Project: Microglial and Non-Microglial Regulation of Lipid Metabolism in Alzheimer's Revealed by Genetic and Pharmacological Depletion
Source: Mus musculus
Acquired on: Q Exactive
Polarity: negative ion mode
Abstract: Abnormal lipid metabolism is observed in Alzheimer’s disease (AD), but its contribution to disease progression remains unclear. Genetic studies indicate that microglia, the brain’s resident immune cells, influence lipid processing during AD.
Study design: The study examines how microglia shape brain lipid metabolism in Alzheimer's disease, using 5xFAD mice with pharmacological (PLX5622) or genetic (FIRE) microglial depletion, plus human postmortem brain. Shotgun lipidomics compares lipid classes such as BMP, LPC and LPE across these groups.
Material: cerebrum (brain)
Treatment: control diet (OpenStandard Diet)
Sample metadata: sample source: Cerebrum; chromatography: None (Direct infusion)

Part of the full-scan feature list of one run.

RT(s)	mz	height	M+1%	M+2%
59	642.447	1.1e4	-	-
59	775.436	1.1e4	-	-
59	629.372	1.1e4	-	-
59	728.902	1.0e4	-	-
59	788.522	1.0e4	-	-
59	720.937	9.9e3	-	-
59	918.944	8.6e3	-	-
60	836.941	2.2e4	-	-
60	580.270	1.9e4	-	-
60	896.979	1.6e4	-	-
60	595.913	1.4e4	-	-
60	892.484	1.3e4	-	-
60	596.620	1.3e4	-	-
60	954.839	1.3e4	-	-
60	748.483	1.3e4	-	-
60	617.316	1.1e4	-	-
60	773.552	1.1e4	-	-
60	827.941	9.6e3	-	-
60	641.536	9.0e3	-	-
60	629.352	1.6e4	-	-
60	944.802	1.5e4	-	-
60	581.512	1.4e4	-	-
60	817.532	1.3e4	-	-
60	678.906	1.3e4	-	-
60	618.446	1.3e4	-	-
60	598.495	1.3e4	-	-
60	601.514	1.3e4	-	-
60	639.482	1.2e4	-	-
60	673.552	1.2e4	-	-
60	695.544	1.1e4	-	-
60	854.494	8.7e3	-	-
61	602.316	1.9e4	-	-
61	658.937	1.8e4	-	-
61	692.444	1.8e4	-	-
61	586.681	1.1e4	-	-
61	585.471	1.0e4	-	-
61	892.531	1.0e4	-	-
61	693.944	1.0e4	-	-
62	821.514	1.8e4	-	-
62	943.425	1.6e4	-	-
62	704.959	1.3e4	-	-
62	651.947	1.1e4	-	-
62	723.494	8.5e3	-	-
62	748.523	2.1e4	-	-
62	659.449	1.9e4	-	-
62	710.372	1.9e4	-	-
62	592.404	1.9e4	-	-
62	560.589	1.7e4	-	-
62	711.365	1.6e4	-	-
62	646.953	1.5e4	-	-
62	709.559	1.4e4	-	-
62	801.433	1.3e4	-	-
62	925.426	1.2e4	-	-
62	569.331	1.1e4	-	-
62	919.835	1.1e4	-	-
62	761.898	1.1e4	-	-
62	592.672	9.6e3	-	-
62	948.859	8.4e3	-	-
63	840.564	1.3e4	-	-
63	845.563	1.1e4	-	-
63	569.403	1.3e4	-	-
63	736.483	1.1e4	-	-
63	909.870	1.0e4	-	-
63	581.476	9.5e3	-	-
63	654.464	8.3e3	-	-
64	786.563	1.2e4	-	-
65	600.254	1.4e4	-	-
65	604.965	1.4e4	-	-
65	645.910	1.0e4	-	-
65	705.454	9.8e3	-	-
65	645.347	9.6e3	-	-
65	862.978	9.2e3	-	-
65	786.390	9.2e3	-	-
65	818.528	8.8e3	-	-
66	937.938	1.4e4	-	-
66	812.540	1.2e4	-	-
66	765.524	1.2e4	-	-
67	842.432	2.3e4	-	-
67	765.565	2.3e4	-	-
67	784.547	2.2e4	59	-
67	986.932	2.2e4	-	-
67	742.441	2.1e4	-	-
67	678.906	2.0e4	-	-
67	936.839	2.0e4	-	-
67	582.643	2.0e4	-	-
67	744.552	2.0e4	-	-
67	568.620	2.0e4	-	-
67	588.678	1.9e4	-	-
67	797.546	1.9e4	-	-
67	628.910	1.9e4	-	-
67	572.614	1.9e4	-	-
67	576.970	1.9e4	-	-
67	567.533	1.9e4	-	-
67	729.440	1.9e4	-	-
67	757.383	1.8e4	-	-
67	578.912	1.8e4	-	-
67	738.503	1.7e4	-	-
67	880.941	1.7e4	-	-
67	733.933	1.7e4	-	-
67	570.963	1.7e4	-	-
67	802.558	1.7e4	-	-
67	875.429	1.6e4	-	-
67	562.586	1.6e4	-	-
67	600.704	1.6e4	-	-
67	887.475	1.6e4	-	-
67	904.615	1.6e4	-	-
67	862.651	1.6e4	-	-
67	592.672	1.6e4	-	-
67	748.985	1.5e4	-	-
67	585.451	1.5e4	-	-
67	802.513	1.5e4	-	-
67	730.952	1.5e4	-	-
67	667.513	1.4e4	-	-
67	648.634	1.4e4	-	-
67	975.421	1.4e4	-	-
67	836.575	1.3e4	-	-
67	736.438	1.3e4	-	-
67	565.437	1.3e4	-	-
67	804.952	1.3e4	-	-
67	574.313	1.3e4	-	-
67	681.528	1.2e4	-	-
67	691.373	1.2e4	-	-
67	750.498	1.2e4	-	-
67	886.605	1.1e4	-	-
67	577.372	1.1e4	-	-
67	659.362	1.1e4	-	-
67	592.450	1.5e4	-	-
67	796.510	1.0e4	-	-
69	959.866	7.1e3	-	-
69	590.675	2.2e4	-	-
69	757.935	1.8e4	-	-
69	642.447	1.7e4	-	-
69	736.391	1.4e4	-	-
69	982.842	1.1e4	-	-
69	797.530	1.1e4	-	-
69	735.477	1.1e4	-	-
69	574.974	9.7e3	-	-
69	558.591	9.3e3	-	-
69	684.474	9.1e3	-	-
69	576.562	8.6e3	-	-
69	718.440	8.1e3	-	-
69	593.235	8.0e3	-	-
69	818.838	7.9e3	-	-
70	719.397	1.5e4	-	-
70	866.501	1.1e4	-	-
70	859.873	1.1e4	-	-
70	604.652	9.1e3	-	-
70	681.958	7.9e3	-	-
70	617.315	7.2e3	-	-
71	736.484	1.3e4	-	-
71	779.561	8.3e3	-	-
71	826.877	1.3e4	-	-
73	593.950	9.9e3	-	-
73	699.466	8.3e3	-	-
73	708.945	2.2e4	-	-
73	728.902	9.7e3	-	-
73	794.567	8.1e3	-	-
73	887.475	7.4e3	-	-
73	645.347	7.0e3	-	-
73	761.948	5.9e3	-	-
74	778.573	1.4e4	-	-
74	818.527	1.2e4	-	-
74	600.255	9.9e3	-	-
74	739.000	9.3e3	-	-
74	993.422	8.9e3	-	-
74	646.637	7.5e3	-	-
74	761.993	7.4e3	-	-
74	602.507	8.6e3	-	-
74	861.546	8.4e3	-	-
75	625.466	7.2e3	-	-
76	579.276	1.7e4	-	-
76	810.436	1.5e4	-	-
76	729.441	1.1e4	-	-
76	948.859	1.0e4	-	-
76	760.484	1.0e4	-	-
76	597.398	8.0e3	-	-
76	773.530	1.9e4	-	-
76	598.707	1.6e4	-	-
76	659.402	1.5e4	-	-
76	567.460	1.2e4	-	-
76	618.446	1.1e4	-	-
76	625.952	1.1e4	-	-
76	950.081	1.0e4	-	-
76	775.437	8.6e3	-	-
76	585.471	8.5e3	-	-
76	724.483	8.2e3	-	-
77	910.550	2.3e4	-	-
77	751.545	2.2e4	-	-
77	805.519	2.2e4	77	-
77	764.521	2.2e4	-	-
77	808.511	2.2e4	-	-
77	659.449	1.9e4	-	-
77	857.466	1.9e4	-	-
77	879.497	1.9e4	-	-
77	819.489	1.8e4	-	-
77	650.401	1.5e4	-	-
77	657.532	1.4e4	-	-
77	749.530	1.4e4	-	-
77	642.427	1.3e4	-	-
77	845.563	1.3e4	-	-
77	564.342	1.3e4	-	-
77	925.426	1.3e4	-	-
77	957.786	1.3e4	-	-
77	642.447	1.2e4	-	-
77	673.552	1.2e4	-	-
77	860.636	1.2e4	-	-
77	723.494	1.2e4	-	-
77	671.461	1.2e4	-	-
77	832.605	1.1e4	-	-
77	699.493	1.1e4	-	-
77	552.271	1.1e4	-	-
77	617.353	1.1e4	-	-
77	730.951	1.1e4	-	-
77	854.495	1.0e4	-	-
77	754.573	1.0e4	-	-
77	667.513	9.6e3	-	-
77	637.539	8.9e3	-	-
77	826.556	8.5e3	-	-
77	820.482	8.1e3	-	-
77	863.562	1.7e4	-	-
77	841.531	1.1e4	-	-
78	823.578	1.4e4	-	-
78	827.454	1.2e4	-	-
78	628.412	1.0e4	-	-
78	569.403	9.9e3	-	-
78	620.416	9.6e3	-	-
78	779.561	9.0e3	-	-
78	617.315	8.4e3	-	-
78	954.838	7.5e3	-	-
78	771.529	7.3e3	-	-
78	769.500	1.6e4	-	-
78	809.876	1.3e4	-	-
78	645.910	1.1e4	-	-
78	642.961	7.4e3	-	-
79	812.540	1.5e4	-	-
79	840.563	1.2e4	-	-
79	623.596	5.6e3	-	-
81	822.926	1.2e4	-	-
81	635.448	9.7e3	-	-
81	568.450	7.6e3	-	-
81	939.832	9.6e3	-	-
82	559.470	8.1e3	-	-
83	832.605	8.5e3	-	-
83	593.285	7.5e3	-	-
83	964.865	6.7e3	-	-
85	944.801	9.5e3	-	-
85	653.497	9.0e3	-	-
85	880.941	8.8e3	-	-
85	812.538	8.6e3	-	-
85	659.363	5.5e3	-	-
85	926.424	2.2e4	-	-
85	749.993	2.2e4	-	-
85	778.556	2.2e4	-	-
85	976.421	2.1e4	-	-
85	722.450	2.0e4	-	-
85	906.631	1.9e4	-	-
85	736.483	1.9e4	-	-
85	892.531	1.7e4	-	-
85	878.601	1.6e4	-	-
85	578.649	1.6e4	-	-
85	688.480	1.6e4	-	-
85	658.379	1.6e4	-	-
85	950.920	1.5e4	-	-
85	940.827	1.5e4	-	-
85	738.503	1.5e4	-	-
85	809.549	1.4e4	-	-
85	727.545	1.4e4	-	-
85	796.510	1.4e4	-	-
85	765.525	1.3e4	-	-
85	823.578	1.3e4	-	-
85	846.525	1.3e4	-	-
85	734.939	1.3e4	-	-
85	572.614	1.2e4	-	-
85	825.434	1.2e4	-	-
85	567.533	1.2e4	-	-
85	720.469	1.2e4	-	-
85	858.468	1.2e4	-	-
85	691.525	1.1e4	-	-
85	664.346	1.1e4	-	-
85	788.522	1.0e4	-	-
85	600.704	9.9e3	-	-
85	598.494	9.9e3	-	-
85	592.451	9.7e3	-	-
85	802.513	9.1e3	-	-
85	735.978	9.0e3	-	-
86	773.490	7.6e3	-	-
87	909.869	1.3e4	-	-
88	749.492	1.6e4	-	-
88	992.417	1.2e4	-	-
88	776.880	9.9e3	-	-
88	856.506	9.2e3	-	-
88	861.942	8.8e3	-	-
88	628.412	8.2e3	-	-
88	667.513	7.9e3	-	-
88	558.591	7.9e3	-	-
88	902.950	7.3e3	-	-
89	746.486	1.4e4	-	-
89	674.482	1.2e4	-	-
89	943.424	1.2e4	-	-
89	757.383	1.1e4	-	-
89	842.432	1.1e4	-	-
89	625.952	9.8e3	-	-
89	645.910	9.2e3	-	-
89	784.936	8.9e3	-	-
89	942.865	8.6e3	-	-
89	574.313	8.1e3	-	-
89	831.534	7.5e3	-	-
89	919.834	7.4e3	-	-
89	768.543	5.6e3	-	-
89	739.001	1.2e4	-	-
89	775.436	1.1e4	-	-
89	642.427	9.2e3	-	-
89	959.865	9.2e3	-	-
90	708.944	2.1e4	-	-
90	809.430	1.5e4	-	-
90	616.379	7.3e3	-	-
90	625.466	6.9e3	-	-
90	576.970	5.7e3	-	-
91	761.993	1.5e4	-	-
91	659.402	1.5e4	-	-
91	900.924	1.2e4	-	-
91	724.483	1.1e4	-	-
91	678.906	9.5e3	-	-
91	631.331	9.3e3	-	-
91	723.454	8.8e3	-	-
91	906.924	7.2e3	-	-
92	822.525	1.2e4	-	-
92	866.501	1.2e4	-	-
92	716.520	1.2e4	-	-
92	836.576	9.1e3	-	-
92	774.526	8.2e3	-	-
92	565.517	7.5e3	-	-
92	741.378	7.4e3	-	-
92	964.864	7.1e3	-	-
92	868.559	6.0e3	-	-
92	812.542	2.1e4	-	-
92	742.441	2.0e4	-	-
92	792.543	1.8e4	-	-
92	737.492	1.6e4	-	-
92	927.933	1.5e4	-	-
92	863.562	1.5e4	-	-
92	765.565	1.5e4	-	-
92	661.544	1.5e4	-	-
92	779.561	1.4e4	-	-
92	722.511	1.4e4	51	-
92	711.365	1.3e4	-	-
92	786.563	1.3e4	-	-
92	797.546	1.1e4	-	-
92	760.985	1.1e4	-	-
92	736.985	1.0e4	-	-
92	794.566	9.8e3	-	-
92	754.572	9.3e3	-	-
92	751.000	9.2e3	-	-
92	720.470	9.2e3	-	-
92	699.493	9.2e3	-	-
92	729.440	9.2e3	-	-
92	724.985	9.1e3	-	-
92	595.913	8.7e3	-	-
92	570.963	8.5e3	-	-
92	907.634	8.5e3	-	-
92	653.497	8.1e3	-	-
92	593.950	7.9e3	-	-
92	641.536	7.5e3	-	-
92	835.622	7.4e3	-	-
92	798.534	7.3e3	-	-
92	860.635	7.3e3	-	-
92	615.521	7.2e3	-	-
92	559.471	7.1e3	-	-
92	645.386	7.0e3	-	-
92	709.559	7.0e3	-	-
92	727.001	6.9e3	-	-
93	759.433	1.3e4	-	-
93	631.370	9.6e3	-	-
93	818.528	9.3e3	-	-
93	735.978	8.9e3	-	-
93	639.481	6.7e3	-	-
93	706.938	7.3e3	-	-
94	802.956	6.2e3	-	-
95	992.861	7.2e3	-	-
96	619.915	2.2e4	-	-
96	902.950	7.2e3	-	-
96	786.563	1.4e4	-	-
96	832.604	1.3e4	-	-
96	737.591	9.9e3	-	-
96	861.546	9.3e3	-	-
96	933.920	9.3e3	-	-
96	625.952	9.2e3	-	-
96	671.461	9.2e3	-	-
96	918.944	8.9e3	-	-
96	838.537	8.9e3	-	-
96	728.903	7.7e3	-	-
96	576.969	7.5e3	-	-
96	781.519	7.2e3	-	-
96	835.623	6.7e3	-	-
96	675.542	6.7e3	-	-
97	776.879	1.0e4	-	-
97	558.591	6.6e3	-	-
98	627.450	1.5e4	-	-
98	593.950	7.9e3	-	-
99	783.929	8.3e3	-	-
